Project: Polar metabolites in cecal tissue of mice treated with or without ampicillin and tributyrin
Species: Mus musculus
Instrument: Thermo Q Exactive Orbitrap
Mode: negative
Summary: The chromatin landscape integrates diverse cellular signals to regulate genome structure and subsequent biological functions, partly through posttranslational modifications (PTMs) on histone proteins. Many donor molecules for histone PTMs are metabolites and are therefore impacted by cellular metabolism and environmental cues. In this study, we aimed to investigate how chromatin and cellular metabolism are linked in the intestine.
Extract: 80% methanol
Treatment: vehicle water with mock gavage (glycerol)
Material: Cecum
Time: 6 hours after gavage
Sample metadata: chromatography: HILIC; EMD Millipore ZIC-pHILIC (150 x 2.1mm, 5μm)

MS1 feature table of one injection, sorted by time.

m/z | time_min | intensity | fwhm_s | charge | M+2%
202.072 | 14.35 | 2.1e5 | 13 | - | -
122.025 | 14.35 | 1.7e5 | 19 | - | -
360.087 | 14.35 | 5.9e4 | 12 | - | -
184.061 | 14.35 | 4.9e4 | 13 | - | -
521.034 | 14.36 | 1.3e5 | 10 | 1 | 16
537.008 | 14.36 | 7.4e4 | 10 | 1 | 26
327.087 | 14.39 | 3.0e5 | 15 | 1 | -
271.004 | 14.39 | 2.7e5 | 12 | - | -
206.030 | 14.39 | 8.0e4 | 27 | - | -
286.978 | 14.39 | 7.7e4 | 15 | - | -
176.056 | 14.39 | 6.4e4 | 21 | - | -
138.987 | 14.39 | 6.2e4 | 17 | - | -
209.045 | 14.39 | 5.7e4 | 14 | - | -
107.036 | 14.42 | 2.5e5 | 15 | - | -
103.999 | 14.42 | 2.0e5 | 62 | - | -
254.015 | 14.42 | 1.6e5 | 14 | - | -
205.072 | 14.42 | 1.0e5 | 21 | - | -
231.098 | 14.42 | 9.0e4 | 14 | - | -
145.052 | 14.42 | 8.6e4 | 8 | - | -
264.109 | 14.42 | 7.4e4 | 17 | - | -
132.057 | 14.42 | 6.9e4 | 15 | - | -
242.067 | 14.42 | 6.6e4 | 15 | - | -
236.005 | 14.42 | 6.5e4 | 14 | - | -
383.047 | 14.42 | 5.6e4 | 17 | - | -
175.061 | 14.42 | 5.5e4 | 17 | - | -
239.140 | 14.42 | 5.1e4 | 68 | - | -
226.012 | 14.42 | 5.0e4 | 15 | - | -
174.041 | 14.42 | 4.9e4 | 12 | - | -
313.004 | 14.42 | 4.8e4 | 27 | - | -
111.009 | 14.45 | 4.6e5 | 26 | - | -
57.034 | 14.45 | 3.4e5 | 36 | - | -
113.036 | 14.45 | 2.6e5 | 14 | - | -
59.014 | 14.45 | 2.2e5 | 10 | - | -
189.077 | 14.45 | 1.6e5 | 15 | 1 | -
144.006 | 14.45 | 1.3e5 | 19 | - | -
114.020 | 14.45 | 1.1e5 | 14 | - | -
191.995 | 14.45 | 8.9e4 | 31 | - | -
95.025 | 14.45 | 7.0e4 | 23 | - | -
146.018 | 14.45 | 4.9e4 | 21 | - | -
119.035 | 14.48 | 2.2e5 | 89 | - | -
